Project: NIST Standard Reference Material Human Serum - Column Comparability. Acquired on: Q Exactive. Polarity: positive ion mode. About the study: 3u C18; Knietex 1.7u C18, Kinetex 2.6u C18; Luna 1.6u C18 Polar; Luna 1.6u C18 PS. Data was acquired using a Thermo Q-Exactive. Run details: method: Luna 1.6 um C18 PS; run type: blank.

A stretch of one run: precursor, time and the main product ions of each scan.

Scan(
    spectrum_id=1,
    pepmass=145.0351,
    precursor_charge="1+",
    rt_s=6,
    mz=[145.0349,138.9914,122.0191,121.9660,120.9807,119.9752,118.9672,117.9795,116.9722,104.0086,102.9701,97.0075,90.9477,85.9630,84.9597,62.9295,56.9652,55.9348],
    intensity=[3,4,98,17,26,4,10,2,6,2,34,10,3,2,100,3,4,4]
)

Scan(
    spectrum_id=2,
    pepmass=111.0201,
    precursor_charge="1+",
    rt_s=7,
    mz=[107.0124,106.0148,98.0071,97.0095,96.0092,90.9475,89.0019,88.9523,88.0231,88.0042,87.0040,79.0180,77.9988,72.9373,70.9420,70.0126,57.9351,56.9652],
    intensity=[2,9,22,100,9,1,21,1,34,93,53,32,3,2,2,3,2,25]
)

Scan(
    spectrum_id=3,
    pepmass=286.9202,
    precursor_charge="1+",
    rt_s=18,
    mz=[286.9207,281.9155,264.9059,263.9046,263.8650,235.8702,225.8861,208.2586,207.8762,102.9698,91.0113],
    intensity=[35,10,9,100,3,8,5,2,3,2,2]
)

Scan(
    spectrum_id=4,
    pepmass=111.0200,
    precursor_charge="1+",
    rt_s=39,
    mz=[107.0123,106.0148,102.9561,98.0071,97.0094,96.0092,90.9475,89.0018,88.0231,88.0042,87.0040,79.0180,77.9988,77.0129,70.9420,70.0128,57.9352,56.9652],
    intensity=[2,8,1,22,97,9,1,23,30,100,46,28,1,2,1,2,2,24]
)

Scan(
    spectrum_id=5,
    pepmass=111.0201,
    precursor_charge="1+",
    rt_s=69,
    mz=[107.0124,106.0148,98.0072,97.0095,96.0092,89.0019,88.9522,88.0231,88.0042,87.0041,79.0180,77.9988,77.0129,72.9373,70.9419,70.0127,57.9354,56.9652],
    intensity=[3,6,23,100,8,20,1,36,98,45,34,1,2,1,2,3,2,29]
)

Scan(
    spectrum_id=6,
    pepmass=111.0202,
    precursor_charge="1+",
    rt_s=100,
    mz=[107.0124,106.0148,98.0071,97.0095,96.0093,90.9475,89.0019,88.0231,88.0042,87.0041,79.0180,77.9989,77.0128,72.9374,70.9420,70.0128,57.9352,56.9652],
    intensity=[3,9,23,100,8,2,23,33,94,43,34,2,2,1,1,2,1,22]
)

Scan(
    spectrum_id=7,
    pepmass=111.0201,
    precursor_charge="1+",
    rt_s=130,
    mz=[107.0123,106.0147,102.9560,98.0072,97.0095,96.0092,90.9476,89.0019,88.0231,88.0042,87.0041,79.0180,77.9989,77.0128,70.0127,57.9352,56.9652],
    intensity=[2,9,1,24,100,8,1,24,36,96,42,35,1,2,2,2,26]
)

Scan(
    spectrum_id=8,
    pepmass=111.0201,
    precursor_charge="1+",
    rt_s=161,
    mz=[107.0123,106.0147,99.0055,98.0071,97.0094,96.0092,90.9477,89.0019,88.0231,88.0042,87.0040,79.0179,77.0128,72.9373,70.9420,70.0127,57.9353,56.9652],
    intensity=[2,10,1,24,100,8,1,22,34,97,41,33,1,1,2,2,2,25]
)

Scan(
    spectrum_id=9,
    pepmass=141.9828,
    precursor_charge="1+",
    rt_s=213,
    mz=[139.9877,131.9741,120.0235,118.9676,116.9723,113.9636,108.9583,97.0281,97.0074,90.9476,88.0231,79.0180,72.9373,70.0129,59.9306,56.9652,56.9426,55.9348],
    intensity=[9,65,48,56,16,94,15,10,9,32,98,100,44,8,8,10,11,9]
)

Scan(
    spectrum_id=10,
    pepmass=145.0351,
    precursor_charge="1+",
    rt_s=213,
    mz=[145.0351,138.9913,122.0191,121.9660,120.9807,118.9671,116.9722,104.0085,103.9556,102.9702,100.1118,97.0075,85.9630,84.9597,81.0144,62.9293,56.9651,55.9348],
    intensity=[3,3,100,27,19,6,4,2,2,25,2,9,2,74,2,5,4,2]
)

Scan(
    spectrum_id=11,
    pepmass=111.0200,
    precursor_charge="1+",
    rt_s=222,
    mz=[107.0124,106.0147,98.0071,97.0094,96.0092,90.9475,89.0018,88.0230,88.0042,87.0040,79.0179,77.0129,72.9373,70.0127,69.0702,60.0447,57.9352,56.9652],
    intensity=[1,7,23,88,6,1,25,20,100,34,20,1,1,2,2,1,1,16]
)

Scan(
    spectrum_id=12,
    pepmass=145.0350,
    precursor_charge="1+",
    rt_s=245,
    mz=[145.0355,138.9910,122.0191,121.9660,120.9807,118.9674,116.9718,109.1011,103.9556,102.9702,100.1120,97.0075,90.0196,84.9597,81.0144,62.9294,56.9652,55.9348],
    intensity=[3,3,100,44,18,5,3,3,3,22,2,11,5,63,4,8,3,1]
)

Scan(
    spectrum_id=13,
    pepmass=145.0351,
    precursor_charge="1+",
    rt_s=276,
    mz=[145.0348,138.9916,122.0191,121.9660,120.9808,118.9674,116.9720,104.0085,103.9555,102.9702,100.1119,97.0075,90.9477,90.0195,84.9597,81.0143,62.9294,56.9653],
    intensity=[3,2,100,63,16,6,4,2,5,22,3,10,2,6,56,5,12,3]
)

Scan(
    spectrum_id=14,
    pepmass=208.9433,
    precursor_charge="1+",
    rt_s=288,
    mz=[208.9433,203.9379,192.0684,191.0844,185.9279,173.0744,162.0073,149.0596,143.9966,135.9703,125.9860,120.9805,120.0472,117.9593,102.9701,96.9950,84.9597,72.0445],
    intensity=[5,19,17,2,5,8,7,5,43,3,10,22,7,4,27,3,100,13]
)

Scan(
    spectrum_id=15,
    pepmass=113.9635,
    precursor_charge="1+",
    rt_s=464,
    mz=[100.0241,100.0059,99.0059,96.0809,95.0604,91.9997,91.0573,91.0008,90.9478,90.0007,83.0605,80.0345,72.9373,72.0811,71.0294,68.0499,59.0608],
    intensity=[5,11,16,3,4,2,6,23,6,13,11,35,6,3,100,2,4]
)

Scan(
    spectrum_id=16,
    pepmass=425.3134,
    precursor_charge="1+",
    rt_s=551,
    mz=[425.3137,410.4536,395.8300,369.7517,255.1646,220.9349,96.8722,94.0561,90.9765,89.0596,58.9957],
    intensity=[100,6,7,7,7,15,6,6,67,6,5]
)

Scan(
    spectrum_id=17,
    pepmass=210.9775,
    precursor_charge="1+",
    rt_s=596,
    mz=[194.0641,193.0805,193.0667,183.0967,175.0696,174.0762,166.0694,148.0587,140.0535,137.9677,122.0432,120.0475,119.9571,117.9594,96.9951,90.9766,72.0446,69.0702],
    intensity=[71,7,2,3,15,2,8,5,17,5,16,2,6,2,3,100,65,2]
)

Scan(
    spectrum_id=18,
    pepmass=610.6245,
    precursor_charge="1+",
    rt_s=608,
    mz=[566.5685,565.5668,547.5557,515.2706,327.3358,312.2980,311.2936,310.3087,309.3250,299.3049,283.2814,282.2784,281.2946,227.2006,215.9283,181.7955,112.0647,90.9764],
    intensity=[6,39,3,3,25,3,16,86,29,26,5,100,35,3,3,2,3,3]
)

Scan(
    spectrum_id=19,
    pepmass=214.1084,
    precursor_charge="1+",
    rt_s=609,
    mz=[214.1103,203.9674,173.1023,149.9405,142.8984,131.9301,88.0756,86.9562,62.9822,52.9305],
    intensity=[100,8,9,61,8,10,41,8,8,7]
)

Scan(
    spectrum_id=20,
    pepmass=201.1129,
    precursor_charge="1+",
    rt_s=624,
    mz=[201.1147,173.0810,161.0948,159.1573,131.9747,128.1434,90.9766,80.9480,80.0105],
    intensity=[57,4,7,5,4,100,7,27,4]
)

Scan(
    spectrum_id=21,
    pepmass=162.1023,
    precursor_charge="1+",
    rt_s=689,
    mz=[162.1024,122.0716],
    intensity=[100,5]
)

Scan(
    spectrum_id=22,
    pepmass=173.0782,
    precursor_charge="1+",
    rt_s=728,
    mz=[173.0783,91.9299,91.9248],
    intensity=[100,9,7]
)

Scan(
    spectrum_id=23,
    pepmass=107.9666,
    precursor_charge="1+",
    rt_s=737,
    mz=[98.2818,87.2036,55.7950,50.9252],
    intensity=[100,98,72,87]
)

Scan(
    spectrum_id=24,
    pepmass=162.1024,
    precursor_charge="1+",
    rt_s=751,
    mz=[162.1023,73.9843],
    intensity=[100,5]
)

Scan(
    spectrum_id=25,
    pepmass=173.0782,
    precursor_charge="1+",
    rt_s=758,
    mz=[173.0786,118.9666,113.0718],
    intensity=[100,4,4]
)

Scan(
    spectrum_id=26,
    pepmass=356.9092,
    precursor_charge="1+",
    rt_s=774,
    mz=[332.9164,310.8982,309.9001,305.8965,293.8978,288.9206,287.8851,268.9114,266.9109,248.9012,220.9346,185.0631,90.9766,84.9597,59.9699],
    intensity=[3,5,15,3,12,17,24,4,12,15,53,2,100,4,2]
)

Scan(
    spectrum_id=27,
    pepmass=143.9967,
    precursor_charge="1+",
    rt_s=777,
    mz=[122.0191,121.9660,120.9807,103.9554,102.9701,102.0338,97.0283,91.0280,90.0195,88.0231,84.9597,81.0143,80.0159,79.0180,70.0128,62.9294,61.0075,56.9652],
    intensity=[2,18,2,2,2,1,2,1,1,59,7,2,1,100,11,3,1,12]
)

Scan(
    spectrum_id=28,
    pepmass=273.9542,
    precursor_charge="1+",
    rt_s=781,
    mz=[268.9105,250.9397,250.8773,249.9247,232.9283,228.9607,224.8982,222.9425,214.9176,212.9215,210.9505,208.9547,206.8880,204.9326,194.9109,176.9386,102.9705,84.9597],
    intensity=[17,84,38,20,100,46,71,23,17,33,77,17,27,35,20,26,21,76]
)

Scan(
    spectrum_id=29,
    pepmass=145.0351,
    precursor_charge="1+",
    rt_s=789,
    mz=[145.0351,138.9911,123.0225,122.0192,121.9661,120.9808,118.9675,104.0083,103.9555,102.9702,98.0964,97.0076,90.0196,89.0211,84.9597,81.0144,62.9294,56.9652],
    intensity=[3,2,2,100,55,11,2,2,4,15,2,10,9,2,43,7,11,2]
)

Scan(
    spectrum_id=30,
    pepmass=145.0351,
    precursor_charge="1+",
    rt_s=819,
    mz=[145.0351,138.9913,122.0191,121.9660,120.9807,119.9750,118.9672,116.9720,104.0085,102.9702,97.0075,90.9477,86.9556,85.9631,84.9597,62.9295,56.9652,55.9348],
    intensity=[2,3,78,13,25,1,5,4,1,33,8,2,1,2,100,3,4,2]
)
